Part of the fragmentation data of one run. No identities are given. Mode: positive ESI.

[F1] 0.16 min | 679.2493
337.1050 <62>
338.1061 <9>
365.1355 <100>
366.1406 <22>
367.1424 <4>
391.0858 <3>

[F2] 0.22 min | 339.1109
105.0374 <4>
162.9920 <5>
163.0740 <9>
190.9885 <10>
192.9844 <6>
200.9716 <6>
201.9761 <5>
215.0234 <6>
218.9834 <21>
219.9842 <7>
220.9818 <5>
260.9601 <4>
337.1060 <100>
339.1104 <7>

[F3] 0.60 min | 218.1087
105.0358 <60>
136.9369 <14>
160.9910 <15>
179.0013 <45>
197.0118 <73>
215.0226 <100>
218.1075 <22>

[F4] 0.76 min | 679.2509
337.1047 <54>
338.1081 <11>
365.1359 <100>
366.1384 <17>
367.1437 <2>

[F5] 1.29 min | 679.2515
337.1040 <62>
338.1094 <12>
365.1371 <100>
366.1419 <25>
367.1442 <4>
391.0792 <2>
622.0274 <3>

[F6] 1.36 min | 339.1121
105.0351 <19>
163.0777 <10>
181.0851 <5>
337.0507 <5>
337.1057 <100>

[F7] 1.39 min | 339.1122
105.0338 <18>
149.0582 <4>
163.0755 <26>
215.0231 <7>
337.1063 <100>

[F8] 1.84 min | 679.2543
337.1058 <63>
338.1111 <10>
365.1360 <100>
366.1411 <28>
367.1461 <4>

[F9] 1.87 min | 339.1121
105.0344 <19>
163.0773 <18>
199.0277 <5>
217.0376 <5>
235.0461 <6>
337.1054 <100>
339.1125 <6>

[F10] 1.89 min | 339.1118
105.0336 <18>
149.0607 <5>
163.0751 <17>
191.0266 <4>
215.0247 <6>
217.0369 <7>
233.0791 <5>
261.0296 <6>
337.1062 <100>
339.1091 <5>

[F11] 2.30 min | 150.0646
77.0405 <24>
95.0504 <40>
105.0361 <100>
106.0490 <11>
107.0454 <4>
123.0814 <4>

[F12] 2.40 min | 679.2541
337.1073 <61>
338.1103 <7>
339.1138 <3>
365.1379 <100>
366.1408 <23>
367.1458 <3>

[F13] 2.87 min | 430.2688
87.0467 <16>
103.0397 <38>
133.0861 <30>
149.0602 <22>
177.1142 <19>
181.0513 <15>
184.0758 <100>
233.0801 <21>
235.1126 <16>
412.2187 <29>

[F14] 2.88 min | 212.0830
77.0410 <10>
95.0516 <15>
100.9929 <7>
105.0353 <100>
106.0390 <12>
117.0436 <6>
126.0454 <12>
133.1052 <4>
135.0505 <6>
137.0173 <4>
139.0533 <24>
145.0181 <5>
148.0565 <5>
149.0613 <57>
152.0610 <4>
161.0660 <12>
163.0289 <15>
181.0383 <6>
183.0809 <9>
207.0565 <14>

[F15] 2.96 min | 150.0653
77.0403 <17>
95.0512 <38>
105.0357 <100>
106.0394 <11>
143.0026 <4>
150.0675 <4>

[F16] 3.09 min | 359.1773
105.0349 <77>
105.0732 <6>
106.0372 <8>
125.0992 <5>
159.0813 <7>
163.0445 <5>
163.0789 <76>
164.0799 <15>
165.0519 <5>
181.0597 <6>
187.0675 <6>
199.0642 <16>
207.0647 <5>
211.0775 <14>
215.0616 <18>
217.0761 <100>
218.0806 <6>
233.0728 <25>
234.0782 <5>
235.0866 <100>
236.0928 <15>
249.1204 <7>
253.0928 <6>
272.1449 <6>
332.1629 <7>

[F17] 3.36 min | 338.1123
105.0341 <40>
158.9995 <30>
165.0904 <23>
181.0515 <30>
215.0263 <31>
261.1001 <44>
277.1773 <24>
336.1714 <24>
338.1126 <100>

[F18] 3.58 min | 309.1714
93.0721 <3>
95.0882 <3>
105.0734 <4>
119.0872 <3>
152.9969 <4>
163.1151 <3>
167.0739 <3>
179.0732 <2>
181.0535 <4>
237.0945 <3>
249.1529 <5>
263.0798 <3>
289.1433 <7>
291.1635 <3>
307.1551 <100>
309.1706 <61>

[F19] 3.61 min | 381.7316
89.0618 <100>
105.0742 <16>
133.0875 <48>
137.0982 <17>
144.0772 <17>
153.0939 <18>
161.0679 <29>
174.0780 <24>
177.0065 <16>
177.1157 <29>
196.0873 <23>
197.1392 <19>
205.0956 <17>
207.0535 <39>
218.1018 <32>
225.0590 <16>
233.0744 <31>
240.1116 <21>
247.0780 <15>
249.1204 <30>
251.0833 <66>
262.1290 <17>
277.0979 <29>
303.1173 <18>
321.1221 <20>
337.1670 <18>
359.1841 <59>
359.6863 <30>

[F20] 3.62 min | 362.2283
89.0624 <5>
105.0349 <29>
163.0788 <33>
164.0802 <5>
185.1084 <11>
199.0895 <8>
199.1264 <18>
200.0975 <15>
201.0994 <5>
213.1039 <13>
214.1135 <7>
227.1206 <15>
228.0899 <7>
228.1234 <4>
241.1008 <7>
255.1175 <50>
256.1193 <8>
271.1097 <5>
272.1224 <6>
273.1261 <100>
274.1320 <20>
283.1123 <28>
284.1125 <9>
301.1230 <39>
302.1230 <7>
333.1494 <7>
343.1302 <4>
345.1867 <8>

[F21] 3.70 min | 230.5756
77.0412 <6>
95.0507 <11>
100.9931 <3>
105.0362 <93>
106.0399 <10>
117.0021 <2>
119.0045 <3>
137.0146 <2>
145.0194 <3>
149.0620 <38>
150.0661 <7>
160.9941 <14>
163.0314 <6>
179.0047 <34>
180.0081 <3>
181.0399 <5>
197.0153 <64>
198.0185 <4>
215.0260 <100>
216.0293 <9>

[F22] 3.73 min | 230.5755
56.9692 <3>
77.0416 <9>
95.0504 <12>
100.9941 <2>
105.0360 <100>
106.0385 <9>
117.0037 <3>
119.0041 <6>
137.0123 <2>
145.0186 <3>
149.0622 <36>
150.0656 <8>
160.9939 <13>
163.0305 <6>
179.0047 <28>
180.0083 <2>
181.0417 <3>
197.0150 <56>
198.0197 <6>
215.0259 <92>
216.0298 <8>

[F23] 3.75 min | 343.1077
95.0898 <4>
105.0352 <100>
106.0401 <10>
109.0648 <3>
119.0890 <5>
123.0472 <4>
125.0970 <4>
135.1203 <3>
140.0484 <12>
141.0534 <4>
141.0955 <3>
149.0635 <3>
149.0994 <4>
151.0786 <3>
153.0572 <9>
155.0710 <5>
163.0781 <98>
164.0812 <12>
171.0690 <4>
181.0527 <70>
182.0557 <7>
197.0177 <5>
199.0427 <4>
215.0278 <6>
229.0843 <3>
237.0926 <18>
251.1122 <3>
297.1134 <4>

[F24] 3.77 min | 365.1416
95.0882 <10>
105.0339 <24>
125.0995 <10>
133.1047 <15>
137.0621 <23>
149.0630 <12>
151.0414 <11>
157.1052 <14>
215.0264 <12>
216.0318 <12>
247.0838 <11>
249.1565 <10>
251.1273 <19>
285.0708 <13>
307.1543 <11>
349.2057 <74>
350.2057 <11>
363.1819 <28>
365.1410 <100>

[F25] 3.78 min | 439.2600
80.0570 <5>
89.0610 <29>
105.0372 <5>
124.0834 <6>
130.0910 <6>
133.0665 <7>
133.0876 <21>
147.1159 <4>
149.0625 <5>
163.0772 <4>
177.1141 <14>
181.0519 <11>
215.0238 <5>
229.0529 <5>
231.1028 <17>
233.0813 <100>
234.0839 <5>
247.0922 <7>
283.0282 <7>
285.1207 <8>
299.2054 <9>
301.1001 <12>
319.1159 <7>
436.2394 <5>
437.2278 <15>
437.2620 <35>

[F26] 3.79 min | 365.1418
127.0780 <10>
161.0997 <12>
181.0525 <13>
195.1020 <17>
215.0245 <11>
243.0990 <9>
247.0876 <11>
251.1307 <28>
265.1479 <17>
293.1407 <14>
301.1006 <11>
305.1719 <10>
349.2045 <75>
350.2181 <13>
363.1867 <31>
365.1459 <100>

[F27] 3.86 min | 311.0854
92.0518 <22>
108.0465 <37>
109.0498 <2>
110.0620 <3>
125.0603 <3>
127.0525 <4>
141.0554 <4>
154.0639 <11>
155.0715 <7>
156.0140 <39>
156.0796 <100>
157.0168 <2>
157.0825 <6>
173.0611 <8>
218.0264 <8>
230.0832 <4>
245.1068 <11>
311.0856 <18>

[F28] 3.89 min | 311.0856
92.0517 <22>
93.0568 <2>
108.0466 <39>
109.0492 <3>
110.0620 <3>
125.0607 <3>
127.0520 <3>
141.0560 <4>
154.0641 <10>
155.0715 <8>
156.0142 <38>
156.0796 <100>
157.0171 <3>
157.0822 <7>
173.0611 <8>
218.0262 <7>
230.0831 <4>
245.1069 <10>
311.0856 <17>

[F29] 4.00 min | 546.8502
87.0459 <3>
89.0609 <10>
102.0698 <4>
124.0870 <2>
133.0881 <19>
144.0796 <2>
159.1151 <2>
177.1149 <14>
233.0820 <15>
253.1977 <3>
337.1096 <100>
338.1129 <15>
339.1207 <2>
351.1667 <4>
353.2527 <2>
446.3512 <2>
544.2867 <2>
545.2116 <3>
545.3068 <3>

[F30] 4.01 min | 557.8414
87.0479 <14>
89.0626 <47>
102.0707 <14>
124.0844 <8>
126.0248 <8>
133.0891 <100>
144.0796 <17>
145.1034 <8>
146.0968 <10>
147.1225 <11>
149.0968 <10>
149.1329 <8>
151.0398 <11>
157.1057 <10>
166.0922 <10>
171.1201 <10>
177.1155 <30>
211.1553 <11>
221.1405 <11>
233.0851 <8>
271.2107 <16>
277.1066 <7>
279.1782 <8>
283.1855 <7>
457.3144 <10>
459.2834 <8>
462.2748 <9>
555.2519 <7>

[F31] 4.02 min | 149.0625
77.0409 <29>
95.0520 <35>
99.0054 <4>
105.0361 <100>
106.0399 <7>
149.0598 <14>

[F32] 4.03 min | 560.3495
73.0314 <13>
80.0569 <8>
89.0612 <63>
102.0697 <35>
124.0828 <32>
126.0252 <14>
133.0888 <100>
134.0894 <9>
146.0967 <9>
147.1197 <8>
149.0611 <15>
151.0440 <14>
155.1047 <10>
157.1059 <8>
159.1192 <7>
161.1352 <11>
177.1157 <31>
208.0656 <8>
249.1507 <17>
253.1980 <15>
337.1089 <45>
337.2568 <8>
351.2214 <8>
409.2819 <8>
445.3031 <11>
462.2769 <11>
463.3110 <25>
464.3148 <9>

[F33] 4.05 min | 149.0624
77.0406 <25>
95.0513 <35>
96.0537 <3>
105.0372 <100>
106.0406 <13>
149.0625 <20>

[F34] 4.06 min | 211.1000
77.0414 <5>
95.0512 <10>
105.0358 <100>
106.0404 <6>
149.0623 <48>

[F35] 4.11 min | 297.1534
91.0564 <21>
105.0719 <12>
107.0514 <55>
108.0567 <5>
116.0652 <6>
119.0514 <14>
120.0591 <35>
121.0655 <6>
128.0650 <9>
129.0721 <33>
131.0526 <7>
131.0890 <10>
133.0671 <28>
135.0471 <53>
136.0500 <8>
137.0612 <14>
144.0969 <12>
145.0669 <6>
159.0845 <6>
179.0886 <5>
210.0724 <6>
213.0933 <7>
223.0795 <7>
225.0947 <100>
226.0976 <15>
227.1093 <17>
237.0950 <8>
279.1434 <10>

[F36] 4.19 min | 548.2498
233.0822 <7>
337.1101 <50>
338.1129 <11>
404.2769 <2>
450.2813 <100>
451.2856 <32>
452.2927 <5>
468.2916 <27>
469.2951 <9>
548.2505 <33>

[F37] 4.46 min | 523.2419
127.0399 <3>
145.1011 <2>
157.1045 <2>
159.1191 <2>
169.0502 <5>
170.0599 <2>
425.2721 <100>
426.2756 <30>
427.2769 <4>
443.2834 <26>
444.2838 <8>
523.2415 <33>

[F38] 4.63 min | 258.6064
77.0429 <3>
95.0508 <4>
105.0354 <76>
106.0384 <8>
115.0084 <2>
131.0029 <3>
133.0194 <4>
160.9942 <15>
163.0779 <27>
164.0809 <5>
171.0330 <2>
179.0041 <31>
180.0078 <4>
191.0597 <5>
197.0152 <55>
198.0182 <5>
215.0257 <100>
216.0286 <8>
219.0174 <2>
233.0350 <5>

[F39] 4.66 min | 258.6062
85.0310 <4>
95.0513 <4>
105.0354 <100>
105.0704 <4>
106.0378 <9>
160.9921 <4>
163.0782 <33>
164.0824 <5>
173.0529 <4>
179.0061 <14>
180.0094 <5>
197.0135 <20>
215.0232 <38>
233.0327 <4>

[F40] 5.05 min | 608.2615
235.0780 <14>
236.0831 <13>
237.0930 <34>
238.0964 <8>
337.1065 <25>
351.2183 <11>
396.1777 <13>
399.1608 <18>
413.1786 <33>
414.1871 <67>
415.1928 <21>
449.2390 <9>
467.2530 <11>
485.2624 <16>
486.2596 <9>
487.2722 <20>
503.2692 <23>
567.2310 <26>
568.2343 <8>
573.2610 <9>
583.2285 <21>
584.2263 <9>
585.2476 <25>
586.2454 <12>
589.2633 <12>
591.2786 <100>
592.2812 <36>
605.3713 <9>

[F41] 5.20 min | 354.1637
93.0690 <44>
95.0864 <46>
105.0349 <55>
105.0703 <44>
107.0871 <60>
109.0653 <35>
109.1044 <37>
119.0873 <100>
121.1027 <48>
125.0981 <36>
133.1033 <52>
135.1172 <58>
147.1185 <68>
149.0611 <67>
149.1339 <49>
159.1182 <73>
161.1335 <47>
167.1094 <46>
191.1467 <36>
203.1821 <45>
215.1858 <44>
235.1729 <39>
247.1711 <48>
352.2236 <46>
354.1639 <94>

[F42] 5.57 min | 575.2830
95.0880 <10>
107.0515 <10>
123.0462 <15>
123.0822 <19>
125.0978 <19>
149.0612 <13>
171.1025 <12>
187.0996 <9>
189.1113 <14>
223.0771 <34>
224.0808 <11>
227.1305 <32>
247.1174 <9>
249.0915 <16>
261.1122 <48>
277.1230 <21>
295.1357 <12>
337.1068 <100>
338.1087 <18>
365.1393 <39>
369.2303 <15>
413.2165 <20>
555.3180 <9>
557.2715 <9>
573.2698 <11>
573.3103 <19>
573.3591 <11>
575.2897 <36>

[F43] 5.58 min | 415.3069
81.0734 <5>
85.0311 <4>
95.0872 <4>
149.0599 <5>
159.1176 <6>
227.1314 <6>
412.3019 <4>
413.2899 <7>
415.3049 <100>

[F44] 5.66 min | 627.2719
133.0854 <5>
138.0566 <3>
213.1094 <6>
227.1283 <18>
245.0683 <4>
263.0810 <6>
337.1062 <6>
437.2105 <3>
439.1643 <11>
440.1668 <3>
453.1855 <6>
457.1766 <9>
458.1775 <3>
471.1920 <7>
478.0023 <3>
541.0161 <4>
542.0118 <8>
557.2776 <4>
575.2748 <7>
576.2864 <4>
622.0345 <3>
623.0356 <10>
623.9357 <4>
624.0379 <100>
624.3118 <15>
625.0444 <16>
625.3239 <11>
627.2715 <29>

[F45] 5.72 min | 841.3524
93.0719 <1>
95.0515 <1>
119.0875 <1>
195.1173 <2>
237.1615 <1>
279.1773 <5>
280.1800 <1>
339.1968 <6>
340.1982 <3>
399.2158 <2>
400.2224 <1>
421.2050 <1>
481.2230 <2>
541.2462 <2>
601.2690 <3>
602.2734 <1>
661.2836 <6>
662.2971 <2>
663.2950 <1>
721.3085 <11>
722.3068 <6>
723.3078 <1>
781.3297 <30>
782.3328 <13>
783.3364 <4>
784.3322 <2>
839.3987 <1>
841.3516 <100>

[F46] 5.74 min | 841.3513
221.1334 <2>
227.1304 <1>
279.1774 <6>
280.1751 <1>
331.1442 <1>
339.1992 <4>
340.2022 <3>
357.2054 <1>
399.2181 <2>
400.2216 <1>
417.2411 <1>
459.2536 <1>
481.2249 <1>
541.2384 <2>
601.2666 <3>
602.2729 <1>
661.2825 <6>
662.2982 <2>
721.3074 <14>
722.3041 <3>
723.3129 <3>
781.3303 <31>
782.3313 <13>
783.3312 <3>
839.3509 <2>
839.4325 <1>
839.5223 <1>
841.3521 <100>

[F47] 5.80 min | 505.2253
95.0879 <6>
97.1005 <4>
105.0386 <4>
119.0878 <6>
133.0661 <5>
147.1192 <4>
149.0620 <5>
163.0403 <7>
175.0396 <6>
183.0804 <5>
195.0655 <4>
209.0958 <5>
211.0774 <4>
221.0679 <4>
223.0802 <5>
259.1350 <6>
279.1395 <5>
283.1021 <4>
285.0693 <4>
303.1641 <4>
311.0927 <4>
317.1741 <10>
371.2143 <4>
487.2152 <11>
502.3082 <5>
502.3533 <9>
503.2967 <26>
503.3551 <100>

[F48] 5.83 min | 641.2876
125.0969 <5>
189.1131 <6>
213.1137 <3>
227.0562 <3>
227.1288 <66>
228.1328 <9>
245.0707 <10>
263.0803 <25>
264.0879 <3>
277.1413 <3>
280.2674 <3>
281.0926 <3>
285.1013 <3>
301.0960 <7>
319.1085 <5>
324.1428 <4>
337.1046 <11>
397.1662 <4>
415.1647 <13>
415.2306 <2>
453.1814 <77>
454.1847 <19>
455.1888 <3>
471.1920 <48>
472.1917 <7>
638.3642 <3>
639.3602 <4>
641.2889 <100>

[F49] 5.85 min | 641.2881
93.0730 <7>
125.0982 <10>
151.0766 <6>
189.1125 <9>
213.1121 <7>
227.1300 <68>
228.1330 <8>
245.0686 <14>
263.0810 <41>
280.2633 <71>
281.2672 <17>
298.2773 <17>
301.0970 <14>
331.1905 <7>
335.2169 <15>
337.1045 <18>
415.1634 <14>
415.2370 <9>
439.1595 <6>
453.1819 <56>
454.1873 <16>
471.1918 <22>
472.1933 <20>
494.1959 <6>
638.3293 <9>
639.2781 <7>
639.3348 <16>
641.2874 <100>

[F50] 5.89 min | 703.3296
125.0983 <3>
149.0599 <2>
184.0748 <5>
321.2062 <4>
323.1679 <15>
324.1648 <4>
335.2216 <3>
345.1778 <4>
363.0817 <2>
363.1576 <100>
364.1623 <29>
365.1394 <33>
366.1359 <3>
367.2079 <2>
369.1996 <2>
381.1364 <6>
381.1687 <14>
382.1688 <3>
383.1736 <2>
387.1964 <2>
389.1765 <7>
391.2074 <2>
391.2402 <4>
393.2204 <3>
615.3166 <2>
700.4141 <3>
701.4210 <5>
703.3366 <4>

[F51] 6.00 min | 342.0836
77.0395 <3>
95.0500 <6>
105.0346 <100>
106.0384 <5>
149.0609 <65>
150.0645 <5>
150.9846 <21>
151.9869 <2>
163.0762 <9>
163.1122 <2>
168.9964 <8>
177.0001 <5>
194.9760 <4>
195.0105 <9>
212.9851 <18>
220.9891 <3>
230.9951 <6>
239.0010 <19>
240.0047 <2>
257.0117 <3>
265.0146 <6>
283.0273 <21>
284.0303 <3>

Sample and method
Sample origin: Homo sapiens
Mass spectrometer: maXis
Preparation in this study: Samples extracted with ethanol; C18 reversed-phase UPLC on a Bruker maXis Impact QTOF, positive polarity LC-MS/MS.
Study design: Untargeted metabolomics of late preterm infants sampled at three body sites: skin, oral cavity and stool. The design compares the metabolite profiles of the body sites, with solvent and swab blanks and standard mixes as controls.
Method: C18 RP-UPLC maXis Impact positive mode
Material: feces
Clinical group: healthy late preterm infant
Keywords: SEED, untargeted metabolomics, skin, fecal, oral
